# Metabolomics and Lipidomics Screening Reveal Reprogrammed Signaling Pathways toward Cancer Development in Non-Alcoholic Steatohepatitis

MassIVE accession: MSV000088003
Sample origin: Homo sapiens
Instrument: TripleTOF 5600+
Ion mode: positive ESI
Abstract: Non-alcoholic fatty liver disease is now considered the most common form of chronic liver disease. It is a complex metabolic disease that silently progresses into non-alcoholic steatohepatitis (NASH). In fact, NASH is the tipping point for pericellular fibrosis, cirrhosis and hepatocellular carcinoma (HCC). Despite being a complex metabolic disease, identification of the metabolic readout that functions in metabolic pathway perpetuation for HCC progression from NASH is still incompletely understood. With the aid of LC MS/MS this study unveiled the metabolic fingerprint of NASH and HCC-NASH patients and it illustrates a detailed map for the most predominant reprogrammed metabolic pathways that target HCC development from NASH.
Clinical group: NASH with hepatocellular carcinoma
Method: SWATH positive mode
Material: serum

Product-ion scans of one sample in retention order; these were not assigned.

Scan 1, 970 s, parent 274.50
strong (>30%): 149.021
medium (5-30%): 135.078 150.024 195.100 205.083 209.116 221.115 251.162 256.296 270.274
weak (<5%): 261.218

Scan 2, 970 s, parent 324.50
strong (>30%): 141.054 169.050 243.124 279.231 320.298
medium (5-30%): 112.895 125.022 135.118 167.036 187.058 199.169 241.112 263.223 267.206 273.183 277.218 285.191 293.197 295.226 297.241 298.240 299.187 301.154 302.303 304.306 307.144 307.248 310.235 312.330 313.328 314.341 315.180 317.114 317.194 318.302 321.235

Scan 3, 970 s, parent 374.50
strong (>30%): 149.023 257.072 351.194 353.209 355.152 359.155 370.291
medium (5-30%): 112.894 115.052 119.049 129.057 133.098 135.112 157.101 193.101 201.043 213.121 225.100 248.196 258.076 291.233 336.234 354.214 355.081 355.209 356.155 357.154 358.293 365.175 365.270 366.286 367.190 367.238 371.231 371.272 372.302

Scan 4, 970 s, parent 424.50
strong (>30%): 112.896 119.054 119.085 135.080 149.023 185.127 267.121 284.239 341.268 343.076 371.271 387.254 389.269 390.267 397.268 399.270 405.270 407.286 409.158 409.280 410.156 413.256 413.321 414.318 415.131 415.222 415.306 416.123 417.213 419.222 420.264 420.315 422.271
medium (5-30%): 315.190 373.161 377.165

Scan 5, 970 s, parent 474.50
strong (>30%): 184.073 464.284
medium (5-30%): 104.107 124.999 127.075 185.075 311.257 341.015 429.088 445.116 453.172 454.169 461.233 463.247 465.282 466.280 469.272 470.344

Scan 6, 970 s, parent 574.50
strong (>30%): 464.282 465.285
medium (5-30%): 466.286 482.293 483.295 499.318 500.307 517.331 518.335 528.174 556.279 557.288 560.201 561.209 561.309 563.322
weak (<5%): 339.268 501.312 542.191

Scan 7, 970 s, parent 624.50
strong (>30%): 520.252 616.173 617.175 618.193
medium (5-30%): 343.073 355.069 356.071 464.277 484.125 486.262 502.235 504.270 505.272 521.251 522.253 532.288 538.263 539.258 584.142 585.151 597.293 598.159 601.205 601.305 602.262 603.305 607.350 610.191 611.188 612.183 616.436 617.363 618.373 619.198 619.366 620.204

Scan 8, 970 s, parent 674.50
strong (>30%): 329.149 343.074 427.350 465.300 542.229 543.227 544.216 558.202 656.435 659.267 659.325 661.247 661.383 662.252 662.398 663.385 664.388
medium (5-30%): 330.154 355.070 428.362 429.084 559.209 560.208 561.211 576.214 651.322 652.398 657.365 657.441 660.300 660.447 664.168 669.231

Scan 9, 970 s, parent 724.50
strong (>30%): 717.214 718.215
medium (5-30%): 343.074 495.114 496.103 497.124 513.130 701.243 701.385 702.237 704.457 705.417 706.421 707.406 708.390 709.429 710.441 719.223 720.214
weak (<5%): 184.070 515.120 702.360 705.290 715.336 718.364 721.396 722.398

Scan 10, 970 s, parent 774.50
strong (>30%): 184.074 343.075 345.073 415.125 453.174 516.315 532.277 694.137 751.346 751.448 752.113 752.469 753.366 754.075 755.087 756.552 757.590 758.224 760.375 760.446 762.487 765.477 767.427 768.079 768.501 769.381 769.454 769.717 770.058 770.532 772.532

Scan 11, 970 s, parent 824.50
strong (>30%): 343.078 415.128 453.165 516.312 532.278 533.293 800.532 801.398 801.439 802.400 803.414 804.401 806.582 807.411 807.559 808.338 808.574 810.366 811.421 812.551 812.734 813.167 813.495 814.471 815.459 816.570 819.373 820.432 821.530 822.401 822.508
medium (5-30%): 803.263 813.453 817.458 817.659 821.431

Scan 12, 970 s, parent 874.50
strong (>30%): 343.075 532.289 589.272 851.299 851.485 853.648 853.756 857.446 860.341 860.587 861.444 861.581 862.497 863.420 865.450 870.400 870.526 871.384 872.447
medium (5-30%): 177.108 516.317 578.516 597.299 752.108 827.307 850.591 851.022 854.465 855.268 856.459 857.365 858.557 859.400 865.166 865.403 866.375

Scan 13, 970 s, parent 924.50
strong (>30%): 343.070 516.301 532.276 533.279 560.192 597.290 616.172 618.219 897.317 904.621 906.255 906.610 907.016 907.267 907.431 907.513 908.549 911.559 912.319 912.562 914.452 917.374 917.526 917.910 918.635 919.143 919.361 919.518 920.375 920.908 921.514 922.528 922.984

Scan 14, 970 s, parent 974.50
strong (>30%): 343.072 516.292 532.280 533.281 616.170 694.135 960.550 966.276 967.574 969.556 970.573 970.694
medium (5-30%): 288.161 556.265 593.070 925.478 950.537 955.545 956.257 957.354 958.564 959.377 959.565 959.929 961.414 962.527 964.508 964.600 965.459 965.532 966.512 968.330 972.005

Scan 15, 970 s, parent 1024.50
strong (>30%): 416.216 516.299 517.324 532.282 616.170 702.281 968.227 1002.449 1003.245 1003.457 1004.259 1004.481 1005.283 1007.362 1007.472 1008.626 1008.953 1010.033 1010.631 1012.548 1013.598 1014.362 1014.603 1015.419 1015.868 1016.604 1016.726 1017.311 1018.594 1020.580

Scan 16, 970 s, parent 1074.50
strong (>30%): 288.159 343.076 416.222 532.281 556.286 558.204 1045.507 1052.690 1053.357 1053.663 1055.578 1056.499 1057.363 1058.250 1060.473 1061.530 1061.709 1063.505 1063.736 1064.145 1064.489 1065.549 1065.816 1066.857 1067.130 1067.525 1068.123 1068.357 1068.550 1068.962 1070.514 1071.890

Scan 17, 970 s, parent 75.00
strong (>30%): 59.048
medium (5-30%): 51.021 53.000 53.038 60.048 60.080 61.030 69.044 72.076 73.065
weak (<5%): 70.065

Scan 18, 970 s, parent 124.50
strong (>30%): 58.065 59.050 118.086
medium (5-30%): 55.054 56.051 58.030 59.072 60.049 64.926 65.039 67.053 69.070 70.065 72.080 73.064 77.037 80.049 89.061 91.055 100.071 105.073 107.070 108.080 109.008 109.077 114.087 119.091 120.085 121.026 121.085 122.092
weak (<5%): 78.037 79.053 84.958 93.056 106.063

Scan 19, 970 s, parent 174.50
strong (>30%): 73.062 93.061 135.042 135.101 149.021 158.153 162.114
medium (5-30%): 57.067 59.049 84.957 91.050 95.082 107.082 115.049 117.067 121.026 123.112 131.080 132.081 133.066 137.094 142.071 151.111 152.063 152.140 153.090 156.086 158.096 159.066 161.096 163.035 163.125 165.082 170.094 171.145 172.146

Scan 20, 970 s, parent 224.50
strong (>30%): 93.068 95.084 135.080 149.022 155.145 159.064 165.057 205.160 214.253 219.176 220.185
medium (5-30%): 67.054 69.069 79.055 81.068 91.054 119.086 129.070 130.076 137.096 141.000 141.061 155.071 165.089 177.055 177.126 195.108 199.175 207.172 209.111 209.153 210.114 211.168 214.091 217.115 222.114

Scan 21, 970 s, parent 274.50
strong (>30%): 149.024
medium (5-30%): 135.081 150.027 195.103 205.089 209.119 221.119 256.301
weak (<5%): 201.047

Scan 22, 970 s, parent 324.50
strong (>30%): 141.055 167.033 169.049 243.123 279.233 312.328 320.298
medium (5-30%): 98.985 112.896 125.022 133.097 135.117 173.138 187.061 241.111 244.136 273.188 284.286 291.194 295.230 297.246 301.138 302.302 306.107 307.148 307.242 309.183 311.207 313.208 313.324 314.345 315.178 317.120 317.193 318.285 321.305

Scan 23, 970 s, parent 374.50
strong (>30%): 149.021 257.071 351.192 353.210 355.151 359.155
medium (5-30%): 112.893 115.053 119.048 133.065 135.110 151.095 157.098 167.031 193.099 201.045 203.059 248.195 258.076 267.121 353.132 354.214 355.072 355.208 356.155 357.153 360.156 360.305 361.221 363.193 365.277 367.183 367.258 370.295 371.280 372.308

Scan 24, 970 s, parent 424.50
strong (>30%): 119.084 387.255 405.261 407.281 408.297 409.168 409.293 410.309 411.220 414.305 415.121 415.277 419.215
medium (5-30%): 112.893 149.023 210.181 267.120 343.074 370.240 371.251 377.167 389.269 401.230 403.245 407.161 407.222 413.193 413.281 415.208 416.125 416.221 417.209 420.242 420.308 421.237 421.301

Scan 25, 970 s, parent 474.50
strong (>30%): 184.072 464.283
medium (5-30%): 104.105 124.999 185.075 311.258 339.267 341.017 445.117 453.163 454.170 463.246 465.280 466.278 470.339
weak (<5%): 86.094 127.072 429.086 452.266 457.238 461.233

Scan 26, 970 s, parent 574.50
strong (>30%): 464.286 465.289
medium (5-30%): 339.271 466.286 482.296 483.297 499.322 500.311 501.307 517.335 528.179 542.194 556.280 558.210 560.207 561.210 563.328
weak (<5%): 553.129 557.276 561.306 564.325

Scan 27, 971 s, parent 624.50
strong (>30%): 520.251 584.148 610.185 616.173 617.173 618.194
medium (5-30%): 221.085 343.076 355.074 399.330 483.124 484.127 486.269 502.239 503.240 504.273 521.252 522.257 538.257 539.269 542.238 560.229 585.148 598.167 601.208 601.310 603.295 607.361 610.390 611.189 613.189 617.364 618.371 619.171 619.348 621.345

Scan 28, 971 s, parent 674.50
strong (>30%): 329.150 427.357 543.222 558.207 656.436 659.323 661.251 661.395 662.397
medium (5-30%): 315.098 330.153 343.073 428.360 465.300 526.215 542.225 544.215 560.201 576.222 601.226 651.367 653.318 654.148 656.158 657.439 658.366 660.325 660.452 662.259 663.397 664.170 664.402 665.371 667.301 668.319 671.335

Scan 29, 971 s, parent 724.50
strong (>30%): 717.216 718.217
medium (5-30%): 495.116 496.107 513.123 514.131 667.287 679.257 701.232 702.242 703.244 704.492 705.419 706.404 707.429 708.403 709.348 709.419 710.406 715.361 716.382 719.216 720.220
weak (<5%): 343.080 395.074 399.150 415.127 425.138 699.202 706.213 713.346 716.253 716.515 717.388 721.403 722.348

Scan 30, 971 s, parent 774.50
strong (>30%): 184.073 343.076 399.150 415.120 516.308 532.275 694.132 751.396 751.462 752.475 753.385 756.540 757.545 758.230 759.229 760.193 760.334 761.284 761.478 762.235 762.382 766.507 767.407 768.071 768.370 768.497 769.432 770.527 771.452 772.548

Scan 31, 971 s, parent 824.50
strong (>30%): 343.078 516.307 532.284 803.357 804.335 805.437 806.562 807.272 810.447 813.469 816.468 816.566 817.570 819.376 819.521 820.350 820.417 821.417 822.453
medium (5-30%): 184.073 415.129 533.288 678.149 801.400 803.864 804.561 807.557 809.393 811.404 812.545 815.398 820.538 821.510

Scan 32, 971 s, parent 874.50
strong (>30%): 343.071 516.309 532.270 534.280 579.553 597.292 851.427 853.435 854.554 855.441 856.415 857.359 857.484 858.338 858.394 858.520 859.337 860.404 860.589 861.453 861.987 863.397 864.404 864.507 865.407 865.535 866.528 867.530 868.316 868.580 869.286 869.546 870.518 871.510

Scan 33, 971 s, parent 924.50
strong (>30%): 343.078 516.308 520.289 532.287 533.292 616.182 618.204 647.198 901.457 901.960 902.435 904.624 905.476 906.269 907.440 908.420 908.502 909.307 909.460 911.473 912.379 912.572 915.561 916.327 916.581 917.335 917.550 918.425 919.337 919.893 920.086 920.283 920.475 921.496 922.024 922.524

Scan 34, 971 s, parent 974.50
strong (>30%): 516.301 532.279 914.201 950.496 951.321 953.360 955.455 957.035 957.440 958.677 960.558 960.652 965.532 969.563 969.900 971.508 972.034 974.507
medium (5-30%): 416.209 953.460 954.459 956.436 957.539 959.538 959.721 963.594 964.493 972.397

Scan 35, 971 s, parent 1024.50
strong (>30%): 532.282 616.174 997.612 1003.552 1007.379 1010.602 1019.888 1021.329
medium (5-30%): 517.304 533.286 990.110 993.417 1000.638 1002.268 1003.057 1003.250 1004.224 1005.294 1005.397 1006.395 1006.566 1009.272 1009.586 1009.784 1010.356 1012.409 1013.586 1016.855 1018.564 1019.500 1019.754 1020.249 1020.306 1021.589 1022.548

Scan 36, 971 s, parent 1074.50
strong (>30%): 416.206 494.328 516.305 532.274 533.283 647.195 1033.243 1053.574 1055.311 1055.604 1056.568 1056.868 1057.599 1058.194 1058.617 1060.453 1063.402 1069.556 1069.708
medium (5-30%): 616.172 617.172 702.344 1034.284 1047.134 1052.573 1059.441 1063.484 1064.420 1065.061 1072.390

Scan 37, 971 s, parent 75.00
strong (>30%): 59.048
medium (5-30%): 52.999 53.037 55.053 58.030 60.082 61.032 65.037 69.044 70.064 72.042 72.078
weak (<5%): 60.046

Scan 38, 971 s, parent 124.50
strong (>30%): 58.064 118.084
medium (5-30%): 59.048 59.072 65.038 70.063 72.081 73.062 77.037 79.052 91.051 93.055 100.075 106.065 107.076 108.078 109.012 114.088 119.087 120.080 121.027 122.088
weak (<5%): 102.090

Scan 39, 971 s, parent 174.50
strong (>30%): 135.042 149.023 158.152
medium (5-30%): 57.070 65.038 73.062 77.037 84.959 91.053 93.067 102.092 105.069 107.048 109.100 116.053 117.061 120.077 121.027 130.065 133.063 135.095 146.094 147.088 149.113 150.023 155.118 156.080 157.092 160.079 161.093 162.108 163.037 163.090 165.091 170.092 171.147

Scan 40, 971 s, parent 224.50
strong (>30%): 149.024 155.144 205.158 217.110 220.184
medium (5-30%): 57.069 69.070 73.065 77.039 79.055 81.069 91.054 93.071 95.085 121.064 129.125 135.081 137.137 141.002 145.100 155.079 158.028 159.068 165.054 165.090 175.149 177.054 177.129 195.107 203.145 207.171 208.175 209.119 214.252 219.178 222.115
